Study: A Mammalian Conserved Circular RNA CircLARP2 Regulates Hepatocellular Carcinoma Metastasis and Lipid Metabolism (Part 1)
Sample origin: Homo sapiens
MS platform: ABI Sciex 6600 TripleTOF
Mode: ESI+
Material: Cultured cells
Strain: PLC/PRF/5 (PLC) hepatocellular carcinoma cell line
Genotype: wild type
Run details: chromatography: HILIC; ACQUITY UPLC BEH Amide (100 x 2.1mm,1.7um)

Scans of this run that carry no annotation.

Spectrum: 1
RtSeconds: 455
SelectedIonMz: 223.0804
Mz: [68.011, 69.047, 70.062, 88.018, 94.033, 95.022, 98.980, 112.047, 134.021, 134.028, 134.034, 134.044, 149.014, 164.984]
i: [4, 7, 4, 7, 4, 11, 7, 100, 4, 7, 4, 4, 4, 4]

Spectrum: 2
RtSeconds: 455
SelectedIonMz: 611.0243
Mz: [222.921, 286.995, 304.992, 336.947, 356.077, 369.003, 369.027, 398.802, 448.976, 611.021]
i: [9, 9, 9, 18, 9, 26, 9, 9, 100, 35]

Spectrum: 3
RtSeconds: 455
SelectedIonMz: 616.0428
Mz: [112.053, 114.061, 194.020, 194.034, 212.040, 325.059, 524.062]
i: [6, 5, 5, 5, 100, 3, 3]

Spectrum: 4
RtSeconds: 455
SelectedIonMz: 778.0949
Mz: [90.053, 114.064, 212.040, 374.084, 374.106, 616.026, 616.078]
i: [4, 4, 100, 8, 4, 8, 8]

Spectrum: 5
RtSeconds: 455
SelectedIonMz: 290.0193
Mz: [44.051, 46.062, 60.055, 70.066, 72.075, 88.038, 90.053, 90.057, 97.026, 114.061, 158.059, 158.096, 175.117, 182.953, 183.937, 183.960, 200.971, 201.958, 235.987, 242.258, 244.130, 253.993, 254.977]
i: [100, 67, 33, 100, 33, 33, 100, 33, 100, 33, 67, 33, 100, 100, 100, 33, 33, 33, 33, 33, 67, 67, 33]

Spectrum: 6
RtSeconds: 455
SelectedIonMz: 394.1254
Mz: [56.049, 70.068, 80.050, 84.038, 88.034, 122.056, 130.044, 134.028, 144.063, 160.038, 160.045, 168.071, 223.074, 223.080, 231.033, 245.061, 250.091, 265.028, 265.069, 265.083, 289.096, 331.084, 376.114]
i: [100, 33, 67, 33, 33, 33, 67, 33, 33, 67, 33, 33, 67, 33, 67, 67, 33, 67, 33, 67, 33, 33, 67]

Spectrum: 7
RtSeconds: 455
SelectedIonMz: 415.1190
Mz: [90.052, 97.023, 103.057, 110.073, 114.063, 119.081, 123.053, 123.064, 126.049, 138.051, 144.064, 168.072, 186.066, 194.032, 195.006, 204.083, 212.040, 247.100, 264.112, 317.085]
i: [7, 7, 7, 7, 15, 15, 22, 7, 7, 15, 7, 7, 7, 7, 7, 15, 100, 15, 7, 7]

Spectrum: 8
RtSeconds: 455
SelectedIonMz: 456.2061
Mz: [70.063, 90.056, 114.063, 114.072, 116.072, 132.076, 184.059, 194.030, 195.012, 195.074, 195.084, 196.055, 199.097, 199.117, 212.044, 212.103, 213.070, 216.086, 227.097, 230.107, 244.092, 245.110, 313.156, 324.113, 341.128, 341.144, 342.115, 342.136]
i: [100, 13, 26, 13, 40, 26, 13, 13, 13, 26, 13, 13, 13, 26, 66, 26, 13, 13, 40, 13, 40, 13, 13, 13, 53, 66, 26, 13]

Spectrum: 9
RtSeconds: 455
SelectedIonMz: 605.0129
Mz: [86.099, 97.027, 180.083, 180.092, 186.076, 186.085, 204.089, 312.915, 344.983, 362.984, 363.010, 376.998, 399.925, 426.974, 442.970, 442.990, 456.955, 596.780]
i: [5, 5, 15, 10, 15, 5, 24, 10, 10, 10, 5, 5, 5, 5, 100, 19, 5, 5]

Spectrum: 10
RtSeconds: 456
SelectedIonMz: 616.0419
Mz: [90.053, 114.064, 194.032, 212.046]
i: [5, 4, 5, 100]

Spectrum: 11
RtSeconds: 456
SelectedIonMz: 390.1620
Mz: [84.039, 101.070, 129.064, 130.059, 153.059, 197.172, 209.035, 216.092, 223.074, 226.064, 226.085, 227.065, 241.081, 243.112, 244.090, 261.115]
i: [33, 67, 33, 33, 33, 33, 33, 33, 33, 33, 33, 100, 67, 100, 67, 33]

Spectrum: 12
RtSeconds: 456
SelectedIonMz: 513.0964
Mz: [70.062, 90.053, 129.101, 212.034, 241.026]
i: [10, 10, 10, 100, 10]

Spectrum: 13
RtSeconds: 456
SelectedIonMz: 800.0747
Mz: [97.026, 154.053, 378.055, 378.071, 396.056, 404.988, 426.992, 506.939, 506.977, 589.009, 589.033, 619.981, 637.964, 638.014, 638.042, 638.078, 643.349]
i: [6, 6, 6, 13, 6, 6, 100, 6, 13, 6, 6, 6, 13, 25, 19, 6, 6]

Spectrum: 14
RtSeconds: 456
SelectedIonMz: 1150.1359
Mz: [808.990, 809.046, 809.070, 921.429, 971.066]
i: [100, 65, 49, 16, 33]

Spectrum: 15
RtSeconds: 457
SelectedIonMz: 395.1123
Mz: [86.088, 86.101, 98.980, 112.041, 112.074, 124.997, 184.069, 235.010, 284.048]
i: [5, 5, 5, 5, 5, 5, 100, 5, 5]

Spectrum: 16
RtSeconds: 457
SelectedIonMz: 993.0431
Mz: [426.992, 427.027, 488.233, 587.227, 589.047, 668.839, 668.875, 750.995, 751.065, 830.984, 831.086, 894.853, 993.031]
i: [39, 5, 5, 5, 25, 10, 5, 5, 5, 100, 5, 5, 10]

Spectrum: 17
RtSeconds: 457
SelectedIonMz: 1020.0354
Mz: [212.040, 615.981, 616.040, 616.082, 1020.038]
i: [75, 25, 100, 50, 25]

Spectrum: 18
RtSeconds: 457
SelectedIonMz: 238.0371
Mz: [55.015, 59.048, 60.046, 84.047, 87.037, 97.028, 102.983, 110.063, 111.044, 113.997, 120.998, 132.015, 136.046, 137.994, 152.927, 196.910]
i: [50, 100, 50, 100, 50, 100, 50, 50, 50, 50, 100, 50, 50, 50, 50, 50]

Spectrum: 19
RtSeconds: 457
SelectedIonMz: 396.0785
Mz: [70.069, 112.038, 136.051, 184.072, 216.014, 216.992, 246.081, 267.084]
i: [33, 33, 100, 33, 100, 33, 33, 33]

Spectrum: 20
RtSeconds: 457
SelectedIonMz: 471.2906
Mz: [70.064, 72.077, 130.044, 162.021, 164.025, 177.028, 177.039, 179.032, 195.980, 212.025, 227.088, 267.018, 341.056, 342.053, 378.051, 396.045, 396.056]
i: [20, 100, 20, 40, 40, 20, 20, 20, 20, 20, 20, 20, 20, 40, 20, 20, 20]

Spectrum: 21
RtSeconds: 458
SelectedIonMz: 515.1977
Mz: [180.088]
i: [100]

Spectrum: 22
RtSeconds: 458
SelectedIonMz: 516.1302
Mz: [70.066, 98.057, 180.087, 181.089, 212.025, 212.040]
i: [6, 6, 100, 38, 6, 47]

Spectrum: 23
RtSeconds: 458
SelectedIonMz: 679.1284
Mz: [97.025, 123.061, 136.062, 235.068, 348.056, 348.085, 405.019, 428.008, 428.037, 428.055, 500.043, 500.055, 524.039, 539.042, 540.021, 540.047, 540.080, 662.089, 662.117, 662.143]
i: [33, 67, 67, 67, 100, 33, 100, 33, 67, 67, 67, 33, 33, 33, 67, 100, 67, 100, 33, 33]

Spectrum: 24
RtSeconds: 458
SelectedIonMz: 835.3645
Mz: [476.170, 511.174, 663.789, 686.289, 826.300, 835.352]
i: [9, 9, 9, 9, 9, 100]

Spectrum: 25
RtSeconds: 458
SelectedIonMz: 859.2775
Mz: [568.135, 568.175, 835.336]
i: [13, 100, 13]

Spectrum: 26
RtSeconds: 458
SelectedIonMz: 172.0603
Mz: [60.039, 67.051, 70.063, 83.056, 84.043]
i: [100, 100, 100, 100, 100]

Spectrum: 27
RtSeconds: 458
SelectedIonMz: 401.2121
Mz: [56.048, 70.067, 102.053, 116.078, 136.056, 175.116, 178.058, 209.087, 245.114, 250.096, 252.095, 252.106, 254.163, 255.146, 272.179, 383.206, 383.241, 401.207]
i: [16, 16, 16, 16, 16, 31, 16, 31, 16, 31, 31, 16, 16, 16, 100, 31, 31, 46]

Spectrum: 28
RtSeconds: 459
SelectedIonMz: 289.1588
Mz: [112.014, 140.008, 140.078]
i: [100, 100, 100]

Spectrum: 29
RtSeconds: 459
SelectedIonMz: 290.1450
Mz: [44.047, 46.068, 70.062, 84.078, 90.056, 97.024, 114.057, 115.045, 116.063, 116.073, 131.133, 158.082, 158.092, 169.087, 175.107, 175.122, 182.962, 183.945, 196.057, 213.087, 231.104, 244.114, 255.121]
i: [33, 100, 100, 67, 67, 33, 33, 33, 33, 100, 33, 67, 67, 33, 33, 100, 33, 67, 33, 33, 33, 67, 33]

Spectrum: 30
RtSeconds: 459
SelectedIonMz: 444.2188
Mz: [116.066, 129.097, 152.047, 152.059, 173.088, 255.139, 329.169, 329.197, 347.150]
i: [50, 50, 50, 100, 50, 100, 50, 100, 50]

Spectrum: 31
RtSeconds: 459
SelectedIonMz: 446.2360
Mz: [70.063, 72.080, 84.080, 110.069, 112.043, 112.054, 113.053, 129.097, 136.036, 136.049, 208.949, 308.079, 317.183]
i: [100, 50, 50, 50, 50, 100, 50, 50, 50, 50, 50, 50, 50]

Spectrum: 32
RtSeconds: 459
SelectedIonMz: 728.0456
Mz: [168.060, 324.049, 347.022, 404.089, 426.971, 426.998, 427.070, 725.552]
i: [33, 100, 33, 33, 67, 33, 33, 33]

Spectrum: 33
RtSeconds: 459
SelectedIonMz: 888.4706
Mz: [413.228, 888.458]
i: [20, 100]

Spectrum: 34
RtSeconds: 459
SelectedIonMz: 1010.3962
Mz: [528.162, 528.194, 685.307, 798.377, 798.425, 848.330, 848.367, 888.081, 897.419, 897.482, 897.499, 1010.385]
i: [12, 12, 12, 25, 12, 12, 12, 12, 37, 37, 25, 100]

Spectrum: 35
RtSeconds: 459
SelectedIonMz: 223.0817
Mz: [56.049, 69.045, 70.072, 84.040, 88.021, 94.034, 94.048, 95.028, 112.056, 134.034]
i: [3, 3, 6, 3, 15, 6, 3, 9, 100, 6]

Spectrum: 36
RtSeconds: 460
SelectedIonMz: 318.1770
Mz: [70.064, 81.029, 84.078, 88.091, 95.067, 110.066, 112.086, 130.046, 130.088, 130.096, 146.973, 156.072, 172.100, 181.091, 189.132, 190.090, 196.086, 203.152, 256.136, 284.126, 301.136]
i: [100, 50, 50, 100, 50, 50, 100, 50, 100, 50, 50, 50, 100, 50, 50, 50, 50, 50, 50, 50, 50]

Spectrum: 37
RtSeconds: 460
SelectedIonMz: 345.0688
Mz: [70.063, 84.057, 84.079, 85.027, 98.980, 100.075, 112.037, 112.043, 114.054, 129.099, 136.059, 136.072, 148.055, 150.059, 157.136, 171.154, 173.086, 173.097, 176.055, 178.052, 179.092, 185.107, 190.067, 196.077, 219.094, 229.081, 230.067, 247.089]
i: [14, 27, 41, 14, 14, 27, 27, 14, 27, 14, 100, 27, 27, 14, 14, 54, 14, 14, 27, 14, 14, 14, 14, 27, 27, 27, 68, 41]

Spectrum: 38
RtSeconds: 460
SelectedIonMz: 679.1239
Mz: [86.092, 136.062, 235.062, 235.073, 250.085, 314.174, 332.059, 348.070, 348.091, 404.996, 428.032, 500.027, 500.059, 500.087, 539.036, 539.072, 540.018, 540.041, 540.064, 557.062, 557.086, 662.053, 662.100, 662.136, 679.134]
i: [13, 40, 27, 13, 13, 13, 13, 100, 40, 27, 40, 27, 67, 27, 13, 13, 40, 53, 53, 13, 27, 13, 53, 27, 13]

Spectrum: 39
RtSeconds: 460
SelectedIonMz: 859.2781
Mz: [535.085, 568.128, 568.172, 568.245, 856.589]
i: [6, 6, 100, 13, 6]

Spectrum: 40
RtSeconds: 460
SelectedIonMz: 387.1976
Mz: [70.063, 104.104, 115.085, 142.951, 175.070, 175.105, 175.118, 184.072, 184.080, 185.099, 195.104, 197.164, 220.106, 231.076, 231.108, 253.172, 254.163, 254.177, 255.089, 255.134, 272.174, 290.150, 328.132, 328.157, 351.188, 370.148, 370.180]
i: [66, 50, 17, 17, 17, 17, 50, 50, 17, 17, 33, 17, 17, 17, 17, 17, 33, 33, 17, 17, 100, 33, 17, 17, 17, 17, 33]

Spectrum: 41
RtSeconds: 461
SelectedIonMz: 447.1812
Mz: [70.063, 97.027, 112.044, 112.057, 112.084, 129.104, 136.053, 143.113, 158.052, 175.116, 207.036, 223.097, 273.116, 290.153, 302.926, 403.202, 405.166, 429.195, 430.194, 430.212]
i: [18, 18, 18, 18, 36, 18, 18, 18, 18, 71, 18, 18, 36, 100, 18, 18, 18, 18, 18, 18]

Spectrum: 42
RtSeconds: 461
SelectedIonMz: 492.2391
Mz: [70.062, 116.078, 126.055, 129.099, 175.109, 175.128, 184.074, 213.074, 238.075, 247.147, 255.107, 272.126, 289.155, 289.170, 355.155, 372.208, 457.183, 474.216, 474.228, 475.156, 475.202, 475.245, 490.682, 490.713]
i: [20, 20, 40, 20, 60, 20, 40, 20, 20, 20, 60, 100, 40, 40, 20, 80, 20, 20, 60, 20, 60, 20, 20, 40]

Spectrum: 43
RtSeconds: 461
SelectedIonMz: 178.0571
Mz: [70.061, 84.076, 91.055, 135.071]
i: [50, 50, 100, 50]

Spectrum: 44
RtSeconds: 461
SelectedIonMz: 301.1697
Mz: [70.064, 72.077, 72.087, 84.078, 85.072, 102.044, 140.113, 156.151, 156.157, 173.086, 173.103, 186.110, 257.179]
i: [67, 67, 67, 67, 100, 33, 33, 67, 33, 67, 67, 33, 33]

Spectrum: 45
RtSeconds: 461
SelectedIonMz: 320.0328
Mz: [99.061, 99.070, 126.053, 127.057, 139.049, 169.063, 201.041, 206.024, 207.026, 275.022]
i: [50, 50, 100, 100, 50, 50, 50, 100, 50, 50]

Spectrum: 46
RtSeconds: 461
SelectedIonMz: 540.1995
Mz: [136.064, 327.186, 346.023, 408.127, 408.159, 426.162, 494.184, 523.142, 523.165, 523.190, 523.210, 540.194]
i: [8, 8, 17, 8, 8, 17, 8, 8, 42, 42, 25, 100]

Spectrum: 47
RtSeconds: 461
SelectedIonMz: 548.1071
Mz: [126.053, 274.994, 345.215, 362.034, 362.044, 419.061, 419.078, 473.085, 548.111]
i: [20, 20, 20, 20, 20, 40, 40, 20, 100]

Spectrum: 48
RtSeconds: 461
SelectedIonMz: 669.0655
Mz: [346.020, 346.054, 447.949, 447.979, 540.185, 669.075]
i: [100, 25, 50, 75, 25, 50]

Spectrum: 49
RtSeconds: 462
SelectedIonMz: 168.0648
Mz: [95.056]
i: [100]

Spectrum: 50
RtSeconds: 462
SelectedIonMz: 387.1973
Mz: [70.063, 70.070, 104.103, 112.086, 116.067, 140.080, 175.109, 175.124, 184.069, 194.132, 195.110, 197.170, 212.126, 231.099, 231.110, 237.133, 243.184, 254.157, 255.099, 255.137, 255.155, 272.133, 272.172, 328.145, 369.189, 370.162]
i: [32, 16, 16, 32, 16, 16, 16, 32, 32, 16, 16, 16, 16, 32, 32, 32, 16, 48, 16, 32, 32, 32, 100, 32, 16, 16]

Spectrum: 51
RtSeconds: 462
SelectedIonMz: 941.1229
Mz: [112.049, 136.063, 306.046, 444.097, 555.128, 555.164, 594.034, 594.092, 612.071, 612.102, 612.123, 636.099, 692.004, 788.060, 788.084, 788.115, 806.067, 806.107, 830.025, 830.053, 923.047, 923.085, 923.119, 923.175, 938.239, 941.117]
i: [6, 2, 2, 2, 4, 4, 2, 2, 14, 8, 10, 6, 2, 4, 2, 4, 23, 8, 2, 10, 2, 4, 4, 2, 2, 100]
